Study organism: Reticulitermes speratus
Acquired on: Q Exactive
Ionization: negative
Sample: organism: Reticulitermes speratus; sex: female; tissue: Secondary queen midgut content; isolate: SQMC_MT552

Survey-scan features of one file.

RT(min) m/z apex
17.34 530.866 1.9e4
17.34 308.907 1.7e4
17.34 297.153 1.6e4
17.34 547.154 1.5e4
17.39 492.855 1.9e4
17.39 339.838 1.9e4
17.39 444.888 1.6e4
17.39 339.050 1.4e4
17.45 698.911 1.8e4
17.45 634.760 1.8e4
17.45 334.951 1.7e4
17.45 556.816 1.6e4
17.45 341.880 1.5e4
17.45 464.822 1.5e4
17.48 342.007 1.5e4
17.51 521.213 1.9e4
17.51 462.805 1.8e4
17.51 342.836 1.7e4
17.51 425.864 1.7e4
17.51 447.923 1.6e4
17.51 254.940 1.5e4
17.51 290.010 1.4e4
17.54 437.848 2.4e4
17.54 434.871 2.2e4
17.54 324.924 1.6e4
17.54 420.822 1.5e4
17.54 389.875 1.5e4
17.54 523.850 1.4e4
17.54 296.948 1.4e4
17.58 363.877 1.9e4
17.58 457.835 1.8e4
17.58 339.858 1.5e4
17.58 306.909 1.4e4
17.58 255.956 1.4e4
17.61 324.882 3.5e4
17.61 231.871 2.0e4
17.61 237.907 1.7e4
17.61 521.845 1.6e4
17.61 243.880 1.4e4
17.64 494.822 2.5e4
17.64 361.971 1.7e4
17.64 346.056 1.6e4
17.64 502.858 1.5e4
17.66 572.790 1.7e4
17.66 535.805 1.5e4
17.69 720.446 3.0e4
17.69 585.820 1.8e4
17.69 424.832 1.5e4
17.69 660.709 1.5e4
17.72 469.781 2.1e4
17.72 348.870 1.7e4
17.72 362.865 1.6e4
17.72 588.765 1.4e4
17.75 366.905 2.5e4
17.75 592.836 2.1e4
17.75 591.763 1.8e4
17.75 371.849 1.6e4
17.75 400.836 1.4e4
17.78 348.928 2.2e4
17.78 276.897 1.4e4
17.81 257.959 2.7e4
17.81 585.341 2.6e4
17.81 340.907 1.6e4
17.81 573.789 1.6e4
17.84 485.840 2.1e4
17.84 480.170 1.8e4
17.84 354.957 1.8e4
17.84 451.867 1.4e4
17.87 353.855 1.6e4
17.87 220.986 1.4e4
17.87 351.942 1.4e4
17.90 421.842 2.4e4
17.90 542.822 2.3e4
17.90 439.815 2.0e4
17.90 384.055 1.9e4
17.90 491.825 1.8e4
17.90 294.885 1.6e4
17.90 334.880 1.5e4
17.90 259.934 1.5e4
17.95 604.792 2.1e4
17.95 315.893 2.0e4
17.95 660.709 1.9e4
17.95 492.821 1.8e4
17.95 343.045 1.6e4
17.95 376.891 1.5e4
17.95 489.283 1.5e4
17.98 267.848 1.8e4
17.98 438.918 1.5e4
17.98 355.101 1.3e4
18.01 487.811 2.4e4
18.01 469.831 1.7e4
18.05 371.148 1.4e4
18.05 363.904 1.4e4
18.07 547.154 1.9e4
18.07 430.885 1.9e4
18.11 476.831 2.2e4
18.11 558.796 1.6e4
18.14 366.905 2.2e4
18.14 519.831 1.4e4
18.17 357.061 1.9e4
